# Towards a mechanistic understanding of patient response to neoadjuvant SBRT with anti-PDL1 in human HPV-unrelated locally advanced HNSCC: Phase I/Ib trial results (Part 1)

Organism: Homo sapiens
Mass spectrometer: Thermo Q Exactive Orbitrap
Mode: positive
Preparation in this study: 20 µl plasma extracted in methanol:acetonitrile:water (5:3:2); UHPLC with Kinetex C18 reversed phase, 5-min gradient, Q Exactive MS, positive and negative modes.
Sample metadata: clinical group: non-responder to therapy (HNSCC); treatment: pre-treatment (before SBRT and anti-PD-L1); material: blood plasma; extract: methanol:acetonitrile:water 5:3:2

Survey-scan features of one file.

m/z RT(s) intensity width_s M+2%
476.952 240 7.0e4 11 -
125.964 240 6.6e4 7 -
140.082 240 5.2e4 9 -
83.041 240 4.8e4 2 -
115.087 240 4.7e4 8 -
125.096 240 4.5e4 6 -
518.094 240 4.1e4 7 -
338.017 240 3.8e4 7 -
264.180 240 3.4e4 5 -
323.980 240 1.1e5 8 -
343.046 240 8.3e4 10 -
227.485 240 8.1e4 9 -
488.998 240 7.6e4 14 -
137.987 240 7.1e4 15 -
85.068 240 5.7e4 3 -
466.009 240 5.4e4 11 -
281.051 240 5.4e4 12 -
156.102 240 4.9e4 7 -
191.102 241 1.9e5 21 -
178.084 241 1.4e5 12 -
285.040 241 1.3e5 6 -
171.076 241 1.1e5 14 -
332.206 241 6.6e4 17 -
138.066 241 3.9e4 2 -
102.067 241 2.0e5 22 -
83.487 241 6.8e4 5 -
196.027 241 6.1e4 2 -
633.005 241 5.9e4 6 -
224.128 241 5.3e4 11 -
127.972 241 5.0e4 2 -
116.082 241 4.7e4 7 -
155.993 241 4.4e4 5 -
168.102 241 4.4e4 5 -
241.050 241 4.1e4 5 -
325.977 241 4.1e4 5 -
550.083 241 3.8e4 4 -
286.008 241 3.6e4 6 -
70.066 241 1.1e5 11 -
290.306 241 8.2e4 3 -
258.030 241 6.3e4 13 -
237.511 241 5.5e4 8 -
327.034 241 4.9e4 3 -
138.480 241 4.7e4 4 -
145.097 241 4.5e4 12 -
242.982 241 4.4e4 8 -
292.964 241 4.2e4 3 -
127.075 241 3.8e4 7 -
98.985 242 2.0e5 31 -
94.547 242 1.9e5 6 -
387.035 242 1.0e5 11 -
330.033 242 7.7e4 8 -
101.035 242 6.4e4 18 -
83.040 242 6.1e4 6 -
194.117 242 6.0e4 11 -
165.091 242 3.8e4 5 -
174.128 242 3.8e4 6 -
295.926 242 1.2e5 6 -
82.639 242 7.8e4 6 -
521.137 242 4.1e4 2 -
520.093 242 3.9e4 3 -
280.162 242 3.3e4 8 -
391.284 242 3.4e4 3 -
290.310 243 1.3e5 5 -
217.082 243 2.7e5 23 -
536.165 243 2.1e5 27 -
354.012 243 9.4e4 19 -
687.016 243 5.9e4 8 -
137.065 243 5.3e4 9 -
139.087 243 4.5e4 9 -
85.066 243 4.1e4 6 -
196.523 243 1.7e5 9 -
634.105 243 9.8e4 9 -
611.185 243 6.4e4 18 -
867.089 243 6.1e4 6 -
558.065 243 5.3e4 6 -
94.066 243 4.4e4 3 -
236.149 243 3.9e4 3 -
184.097 243 3.4e4 5 -
167.107 244 4.3e4 6 -
297.243 244 4.1e4 3 -
689.015 245 9.5e4 9 -
299.079 245 4.1e4 4 -
153.033 245 3.1e4 3 -
694.019 245 1.6e5 6 -
303.023 245 1.4e5 10 -
110.522 245 1.3e5 2 -
693.016 245 7.5e4 10 -
356.069 245 6.8e4 13 -
470.988 245 5.9e4 15 -
133.086 245 4.0e4 2 -
199.017 245 4.0e4 2 -
200.092 245 3.8e4 6 -
233.138 245 3.6e4 4 -
538.163 245 5.3e4 22 -
716.021 245 5.2e4 7 -
447.117 245 3.7e4 3 -
167.081 245 3.5e4 3 -
177.009 246 7.1e4 11 -
636.104 246 2.1e5 9 -
640.104 246 1.8e5 9 -
